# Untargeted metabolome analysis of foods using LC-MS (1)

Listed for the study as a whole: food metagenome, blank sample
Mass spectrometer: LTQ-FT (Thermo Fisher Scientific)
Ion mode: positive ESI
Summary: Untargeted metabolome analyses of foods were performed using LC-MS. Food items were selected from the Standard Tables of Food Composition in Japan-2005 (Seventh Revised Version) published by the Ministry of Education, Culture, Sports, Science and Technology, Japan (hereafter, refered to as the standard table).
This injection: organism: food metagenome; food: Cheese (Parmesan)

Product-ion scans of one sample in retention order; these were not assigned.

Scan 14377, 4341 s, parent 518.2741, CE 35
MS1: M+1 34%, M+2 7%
263.029 = 3; 267.080 = 4; 281.128 = 7; 369.176 = 7; 387.104 = 100

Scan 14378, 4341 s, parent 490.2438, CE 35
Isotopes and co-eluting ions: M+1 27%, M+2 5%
184.170 = 4; 191.011 = 2; 223.026 = 4; 280.933 = 6; 294.283 = 3; 325.155 = 2; 340.812 = 4; 355.326 = 6; 368.920 = 4; 384.005 = 12; 387.161 = 100; 415.321 = 6; 419.865 = 4; 444.325 = 3; 465.561 = 6; 471.379 = 15; 472.457 = 20; 473.140 = 3

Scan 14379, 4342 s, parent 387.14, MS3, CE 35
98.939 = 8; 119.144 = 13; 127.230 = 12; 185.077 = 24; 202.913 = 15; 245.494 = 12; 262.978 = 31; 265.002 = 28; 281.033 = 100; 369.369 = 14

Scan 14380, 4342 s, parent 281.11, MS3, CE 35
85.042 = 2; 90.897 = 4; 96.855 = 7; 109.043 = 6; 118.996 = 36; 126.991 = 4; 137.054 = 31; 144.917 = 10; 203.347 = 3; 214.588 = 24; 232.507 = 2; 245.205 = 7; 263.052 = 100

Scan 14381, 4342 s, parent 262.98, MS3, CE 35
118.908 = 44; 232.902 = 100; 245.152 = 89

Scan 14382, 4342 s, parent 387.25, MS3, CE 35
118.911 = 24; 126.972 = 17; 214.800 = 9; 233.188 = 21; 262.987 = 86; 265.122 = 53; 281.180 = 100; 298.509 = 10; 369.065 = 28

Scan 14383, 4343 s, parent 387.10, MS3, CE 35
119.068 = 10; 126.922 = 8; 136.873 = 6; 145.186 = 14; 203.337 = 5; 214.637 = 2; 232.851 = 8; 245.140 = 41; 263.041 = 40; 265.220 = 7; 281.118 = 100; 368.977 = 23

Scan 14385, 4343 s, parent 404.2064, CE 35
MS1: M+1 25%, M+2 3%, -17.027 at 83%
355.246 = 3; 387.126 = 100

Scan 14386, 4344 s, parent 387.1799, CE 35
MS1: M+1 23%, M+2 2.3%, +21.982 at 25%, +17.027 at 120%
119.063 = 3; 127.034 = 24; 129.055 = 2; 144.897 = 9; 203.025 = 6; 233.112 = 16; 245.087 = 22; 261.120 = 2; 262.966 = 40; 265.239 = 29; 281.111 = 100; 341.239 = 7; 351.329 = 3; 369.285 = 35; 373.793 = 3

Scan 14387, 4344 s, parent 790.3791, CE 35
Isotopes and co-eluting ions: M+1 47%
264.852 = 14; 289.336 = 16; 415.917 = 20; 470.697 = 10; 586.229 = 14; 605.164 = 11; 606.024 = 11; 667.432 = 36; 671.813 = 12; 695.372 = 29; 707.387 = 73; 756.915 = 12; 759.476 = 57; 760.628 = 16; 771.818 = 18; 772.862 = 23; 776.721 = 14; 778.303 = 100

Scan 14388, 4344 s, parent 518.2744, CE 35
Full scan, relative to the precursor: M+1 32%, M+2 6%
262.892 = 5; 281.185 = 8; 369.270 = 8; 387.214 = 100; 391.018 = 3; 394.355 = 3; 500.735 = 3

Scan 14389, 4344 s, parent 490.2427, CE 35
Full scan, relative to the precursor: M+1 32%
240.945 = 8; 247.019 = 5; 257.223 = 8; 286.236 = 7; 294.000 = 5; 340.964 = 4; 354.092 = 10; 355.382 = 6; 383.457 = 5; 387.075 = 100; 439.335 = 8; 448.347 = 4; 449.284 = 10; 454.333 = 12; 455.336 = 5; 472.235 = 18; 473.266 = 4; 481.492 = 18
